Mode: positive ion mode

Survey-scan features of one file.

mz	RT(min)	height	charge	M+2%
186.965	0.37	1.2e2	-	-
186.968	0.54	1.2e2	-	-
413.868	0.73	1.2e2	-	-
398.901	0.75	3.1e2	-	-
312.918	0.75	2.5e2	-	-
642.854	0.75	1.9e2	-	-
658.833	0.75	1.4e2	-	-
114.988	0.75	1.1e2	-	-
673.824	0.75	1.0e2	-	-
314.917	0.75	9.8e1	-	-
383.924	0.75	9.2e1	-	-
330.895	0.75	9.0e1	-	-
529.861	0.75	7.9e1	-	-
313.917	0.75	7.8e1	-	-
170.066	0.75	6.3e1	-	-
198.935	0.76	1.3e3	-	-
110.001	0.76	1.1e3	-	-
182.960	0.76	8.8e2	-	-
214.915	0.76	8.3e2	1	-
458.851	0.76	7.5e2	1	21
442.872	0.76	6.2e2	1	41
572.831	0.76	4.7e2	1	39
111.010	0.76	4.7e2	-	-
125.985	0.76	4.6e2	-	-
328.894	0.76	4.6e2	-	-
112.006	0.76	4.2e2	-	-
556.854	0.76	3.6e2	1	58
184.959	0.76	3.4e2	1	-
183.962	0.76	3.1e2	-	-
344.873	0.76	3.1e2	-	-
588.811	0.76	2.7e2	1	34
414.877	0.76	2.5e2	-	-
200.936	0.76	2.5e2	-	-
225.987	0.76	2.5e2	1	-
224.989	0.76	2.3e2	-	-
638.870	0.76	2.3e2	-	-
400.901	0.76	2.2e2	-	-
474.827	0.76	2.1e2	-	-
200.971	0.76	2.1e2	-	-
670.836	0.76	2.0e2	-	-
639.877	0.76	2.0e2	-	-
686.811	0.76	1.9e2	-	-
426.897	0.76	1.9e2	-	-
239.964	0.76	1.8e2	-	-
654.850	0.76	1.8e2	-	-
128.019	0.76	1.7e2	-	-
382.924	0.76	1.6e2	-	-
672.830	0.76	1.6e2	-	-
399.903	0.76	1.5e2	-	-
129.037	0.76	1.5e2	-	-
384.922	0.76	1.5e2	-	-
702.783	0.76	1.3e2	1	-
146.164	0.76	1.3e2	-	-
416.877	0.76	1.2e2	-	-
428.896	0.76	1.1e2	-	-
540.875	0.76	1.1e2	-	-
560.843	0.76	1.1e2	-	-
216.950	0.76	9.3e1	-	-
427.899	0.76	9.3e1	-	-
541.875	0.76	8.8e1	-	-
430.866	0.76	7.6e1	-	-
445.868	0.76	7.3e1	-	-
718.770	0.76	6.9e1	-	-
223.986	0.78	6.8e2	-	-
640.875	0.78	2.8e2	-	-
641.875	0.78	1.9e2	-	-
151.034	0.78	1.6e2	-	-
243.016	0.78	1.3e2	-	-
201.972	0.78	1.0e2	-	-
249.035	0.87	1.3e2	-	-
104.103	0.88	7.6e2	-	-
147.075	0.88	2.7e2	-	-
120.065	0.88	1.2e2	-	-
102.053	0.88	1.1e2	-	-
105.110	0.88	1.0e2	-	-
148.059	0.90	4.6e2	-	-
323.070	0.94	5.6e2	-	-
490.172	0.95	2.3e2	-	-
117.070	0.95	1.7e2	-	-
543.126	0.95	1.7e2	-	-
462.176	0.95	1.4e2	-	-
557.106	0.95	1.0e2	-	-
381.073	0.97	1.7e3	-	-
396.051	0.97	7.2e2	-	-
802.141	0.97	6.5e2	-	-
818.117	0.97	5.4e2	-	-
836.088	0.97	3.8e2	1	-
833.085	0.97	1.8e2	-	-
476.161	0.97	1.3e2	-	-
460.027	0.97	1.2e2	-	-
127.038	0.97	1.1e2	-	-
839.099	0.97	1.0e2	-	-
664.120	0.97	9.9e1	-	-
824.081	0.97	8.9e1	-	-
482.103	0.97	8.2e1	-	-
263.014	0.99	3.0e2	-	-
499.110	0.99	1.5e2	-	-
513.966	0.99	1.2e2	-	-
594.051	0.99	9.5e1	-	-
493.970	0.99	6.7e1	-	-
130.086	0.99	6.6e1	-	-
118.085	1.00	2.6e2	-	-
277.031	1.00	9.5e1	-	-
157.011	1.00	7.5e1	-	-
291.017	1.02	2.7e2	-	-
306.994	1.02	1.7e2	-	-
308.088	1.05	4.9e2	1	-
535.058	1.05	9.3e1	-	-
293.018	1.05	6.7e1	-	-
230.988	1.09	6.5e1	-	-
172.977	1.12	6.2e1	-	-
441.021	1.14	7.1e1	-	-
229.962	1.14	6.4e1	-	-
292.019	1.16	7.1e1	-	-
324.966	1.17	8.5e2	1	47
277.970	1.17	2.6e2	-	-
321.960	1.17	1.6e2	-	-
317.965	1.17	7.2e1	-	-
293.012	1.17	7.1e1	-	-
231.973	1.19	1.8e2	-	-
322.965	1.19	1.3e2	-	-
327.971	1.19	6.8e1	-	-
382.974	1.22	7.7e1	-	-
236.951	1.22	7.3e1	-	-
118.085	1.34	2.9e2	-	-
130.086	1.34	1.3e2	-	-
141.958	1.39	6.0e1	-	-
157.974	1.46	1.9e2	-	-
310.087	1.48	2.5e2	-	-
150.057	1.48	1.5e2	-	-
330.118	1.48	1.4e2	-	-
168.066	1.48	7.5e1	-	-
133.031	1.48	7.0e1	-	-
308.082	1.50	2.2e3	-	-
309.091	1.50	5.3e2	-	-
179.047	1.50	1.9e2	-	-
437.967	1.50	1.8e2	-	-
482.107	1.50	1.7e2	-	-
440.977	1.51	5.0e2	-	-
442.974	1.51	2.1e2	-	-
289.978	1.51	1.7e2	-	-
393.981	1.51	1.6e2	-	-
745.134	1.51	1.4e2	-	-
438.975	1.51	9.7e1	-	-
291.970	1.51	8.1e1	-	-
157.010	1.51	6.1e1	-	-
686.000	1.53	7.5e2	1	52
682.994	1.53	3.7e2	1	22
129.018	1.53	1.8e2	-	-
139.002	1.53	1.5e2	-	-
928.013	1.53	1.4e2	-	-
443.985	1.53	1.1e2	-	-
196.043	1.55	9.7e2	1	10
358.095	1.55	9.2e2	1	-
931.021	1.55	3.4e2	-	-
795.144	1.55	1.6e2	-	-
146.061	1.55	1.2e2	-	-
476.005	1.55	9.0e1	-	-
276.002	1.55	7.8e1	-	-
935.012	1.55	7.7e1	-	-
493.971	1.56	4.3e2	1	53
491.975	1.56	8.9e1	1	-
494.968	1.56	8.3e1	-	-
497.966	1.56	7.1e1	-	-
732.061	1.56	6.2e1	-	-
460.024	1.56	6.0e1	-	-
178.037	1.58	6.2e1	-	-
361.953	1.62	7.8e1	-	-
184.987	1.62	6.2e1	-	-
254.989	1.63	3.9e2	-	-
211.966	1.63	6.2e1	-	-
130.049	1.65	7.4e1	-	-
256.974	1.67	3.1e2	-	-
231.972	1.67	6.3e1	-	-
326.967	1.68	2.4e2	1	-
326.964	1.70	2.6e2	1	-
213.963	1.72	4.1e2	1	-
411.027	1.72	7.7e1	-	-
215.956	1.73	2.0e2	1	20
228.967	1.73	1.3e2	-	-
231.976	1.73	7.0e1	-	-
255.989	1.73	6.6e1	-	-
211.962	1.75	7.1e1	-	-
143.959	1.80	2.0e2	-	-
101.965	1.80	6.8e1	-	-
332.132	1.82	4.0e2	-	-
411.035	1.82	8.0e1	-	-
140.995	1.82	7.4e1	-	-
332.129	1.84	9.6e2	-	-
308.089	1.84	1.1e2	-	-
424.095	1.85	6.2e1	-	-
312.128	1.89	1.5e2	-	-
182.081	1.90	1.9e2	1	-
307.077	1.90	1.8e2	-	-
101.022	1.90	1.1e2	-	-
241.152	1.90	8.3e1	-	-
308.083	1.90	7.2e1	-	-
165.054	1.90	6.5e1	-	-
145.956	1.96	8.6e1	-	-
132.099	1.97	4.8e2	-	-
509.987	2.02	9.2e1	-	-
372.113	2.02	8.1e1	-	-
160.079	2.02	7.4e1	-	-
145.954	2.11	9.8e1	-	-
141.959	2.11	8.3e1	-	-
195.067	2.16	1.1e2	-	-
184.985	2.16	9.0e1	-	-
229.152	2.18	8.9e1	-	-
342.138	2.19	3.5e2	-	-
355.054	2.21	6.0e1	-	-
321.046	2.26	1.1e2	-	-
140.994	2.36	6.4e1	-	-
226.067	2.40	1.0e3	-	-
522.003	2.40	6.4e1	-	-
209.042	2.41	2.9e2	-	-
180.065	2.41	1.8e2	-	-
140.995	2.48	6.5e1	-	-
524.219	2.52	9.9e1	-	-
166.082	2.57	9.0e2	-	-
120.079	2.57	5.4e2	-	-
241.051	2.57	1.8e2	-	-
167.089	2.57	1.6e2	-	-
485.210	2.57	1.3e2	-	-
178.050	2.58	1.9e2	-	-
186.967	2.58	6.5e1	-	-
158.080	2.64	8.7e1	-	-
384.111	2.65	7.8e2	1	-
433.024	2.65	7.9e1	-	-
308.130	2.67	5.4e2	-	-
162.054	2.69	2.0e2	-	-
186.964	2.70	7.2e1	-	-
184.984	2.81	7.5e1	-	-
536.018	2.86	3.5e2	-	-
238.092	2.86	3.1e2	-	-
538.015	2.86	2.0e2	-	-
188.111	2.87	1.8e2	-	-
355.110	2.87	1.5e2	-	-
319.124	2.87	6.8e1	-	-
135.100	2.92	2.1e2	-	-
353.073	2.92	1.8e2	-	-
130.063	2.99	5.8e2	1	-
285.987	2.99	6.5e1	-	-
115.964	3.03	1.8e2	-	-
140.992	3.15	6.6e1	-	-
626.053	3.21	4.1e2	-	-
155.033	3.21	2.4e2	-	-
425.045	3.21	1.8e2	-	-
339.985	3.21	1.8e2	-	-
670.090	3.21	1.3e2	-	-
388.998	3.21	1.3e2	-	-
154.026	3.21	1.1e2	-	-
390.996	3.21	6.9e1	-	-
139.988	3.21	6.3e1	-	-
188.068	3.23	4.5e2	-	-
205.096	3.23	3.6e2	-	-
394.131	3.26	2.5e2	-	-
113.964	3.28	6.6e1	-	-
158.961	3.30	1.3e2	-	-
117.960	3.32	9.0e1	-	-
145.954	3.35	6.7e1	-	-
550.035	3.38	8.2e2	1	57
234.096	3.38	3.6e2	-	-
548.029	3.38	2.5e2	-	-
476.259	3.38	7.1e1	-	-
414.155	3.40	2.4e3	1	17
202.123	3.40	8.7e2	-	-
862.222	3.40	6.5e2	-	-
207.056	3.42	1.2e3	1	-
369.108	3.42	8.7e2	-	-
130.064	3.42	6.7e2	1	-
504.987	3.42	5.0e2	-	-
506.981	3.42	2.7e2	1	22
498.165	3.42	2.3e2	-	-
422.020	3.42	1.4e2	-	-
875.092	3.42	7.3e1	-	-
805.071	3.43	8.8e2	-	-
235.984	3.43	1.8e2	-	-
249.083	3.50	7.3e2	-	-
399.162	3.52	1.3e2	-	-
193.048	3.55	3.3e2	-	-
757.216	3.55	2.7e2	1	-
289.995	3.55	6.8e1	-	-
611.157	3.59	9.7e1	1	-
145.955	3.59	8.2e1	-	-
184.984	3.59	6.5e1	-	-
903.266	3.61	7.5e1	-	-
209.152	3.64	9.4e1	-	-
389.216	3.66	1.7e2	-	-
664.124	3.67	8.4e1	-	-
351.153	3.71	1.3e2	-	-
595.164	3.74	4.4e3	1	9
769.175	3.74	8.1e2	2	-
648.083	3.74	1.3e2	1	-
422.137	3.74	1.2e2	-	-
598.178	3.74	1.0e2	-	-
441.152	3.74	6.3e1	-	-
741.222	3.76	2.9e4	1	10
433.109	3.76	3.1e3	1	-
797.145	3.76	4.7e2	1	-
1535.356	3.76	2.6e2	-	-
794.135	3.76	2.4e2	1	-
651.082	3.76	2.1e2	-	-
843.152	3.76	1.7e2	-	-
530.056	3.76	1.3e2	-	-
836.154	3.76	1.3e2	-	-
653.083	3.76	1.0e2	-	-
768.679	3.76	9.9e1	-	-
844.145	3.76	8.1e1	-	-
521.199	3.81	1.7e2	-	-
225.146	3.88	2.3e2	-	-
189.126	3.88	2.2e2	-	-
440.111	3.88	1.8e2	-	-
443.121	3.88	1.2e2	-	-
281.060	3.88	1.1e2	-	-
469.156	3.89	3.4e2	-	-
487.184	3.89	1.6e2	-	-
308.106	3.91	2.1e2	-	-
160.075	3.95	3.5e2	-	-
399.120	3.95	2.8e2	-	-
237.069	3.95	1.8e2	-	-
207.066	3.96	1.4e2	-	-
225.075	3.96	7.5e1	-	-
209.152	3.98	3.9e2	-	-
742.227	3.98	1.6e2	-	-
227.163	3.98	1.4e2	-	-
404.223	3.98	9.5e1	-	-
725.125	3.98	6.3e1	-	-
341.136	4.00	1.0e2	-	-
612.160	4.00	7.8e1	-	-
207.135	4.03	9.9e2	-	-
387.198	4.03	2.9e2	-	-
440.109	4.03	2.8e2	1	-
225.147	4.03	2.1e2	-	-
795.371	4.03	1.5e2	-	-
489.127	4.03	1.5e2	-	-
176.969	4.03	1.4e2	-	-
236.990	4.03	1.1e2	-	-
149.094	4.03	1.1e2	-	-
409.178	4.03	8.4e1	-	-
135.116	4.03	7.6e1	-	-
145.954	4.06	6.7e1	-	-
757.216	4.08	2.4e2	1	-
627.150	4.12	1.1e2	-	-
140.952	4.12	7.1e1	-	-
711.204	4.13	9.8e1	-	-
191.142	4.15	1.6e2	-	-
491.137	4.15	7.6e1	-	-
209.153	4.18	1.9e2	-	-
193.048	4.22	3.0e2	-	-
303.130	4.23	8.8e2	-	-
623.119	4.27	5.8e2	2	-
648.076	4.27	2.8e2	1	-
489.028	4.27	1.4e2	-	-
595.166	4.29	2.1e4	1	7
433.109	4.29	1.4e3	1	-
973.206	4.29	3.3e2	-	-
160.075	4.29	2.0e2	-	-
236.180	4.30	4.3e2	-	-
379.052	4.30	1.8e2	-	-
127.039	4.30	1.0e2	-	-
251.090	4.34	2.5e2	-	-
443.297	4.35	1.5e2	-	-
741.222	4.37	1.0e3	1	-
158.961	4.37	1.2e2	-	-
141.959	4.37	8.1e1	-	-
207.137	4.40	3.5e2	-	-
189.127	4.40	1.9e2	-	-
151.074	4.40	1.6e2	-	-
109.064	4.40	1.3e2	-	-
481.137	4.40	1.3e2	-	-
287.053	4.40	1.3e2	-	-
477.184	4.40	1.3e2	-	-
315.133	4.40	1.0e2	-	-
138.979	4.46	6.6e1	-	-
799.337	4.49	1.0e2	-	-
186.963	4.49	6.1e1	-	-
140.993	4.51	6.1e1	-	-
411.137	4.54	2.5e2	-	-
145.954	4.54	6.5e1	-	-
741.223	4.56	1.4e2	-	-
207.136	4.57	7.0e2	-	-
225.148	4.57	3.6e2	-	-
440.109	4.57	2.4e2	-	-
189.126	4.57	1.6e2	-	-
441.116	4.57	1.3e2	-	-
182.081	4.57	1.3e2	-	-
149.097	4.57	7.8e1	-	-
579.167	4.63	3.0e4	-	-
433.108	4.63	1.3e4	1	2
581.177	4.63	2.3e3	1	-
1213.252	4.63	7.3e2	1	60
1791.422	4.63	6.6e2	1	75
676.117	4.63	4.9e2	1	47
1064.189	4.63	2.2e2	1	-
532.049	4.63	2.0e2	-	-
632.081	4.63	1.9e2	1	-
717.142	4.63	1.7e2	-	-
287.053	4.63	1.6e2	-	-
674.116	4.63	1.5e2	-	-
436.126	4.63	1.1e2	-	-
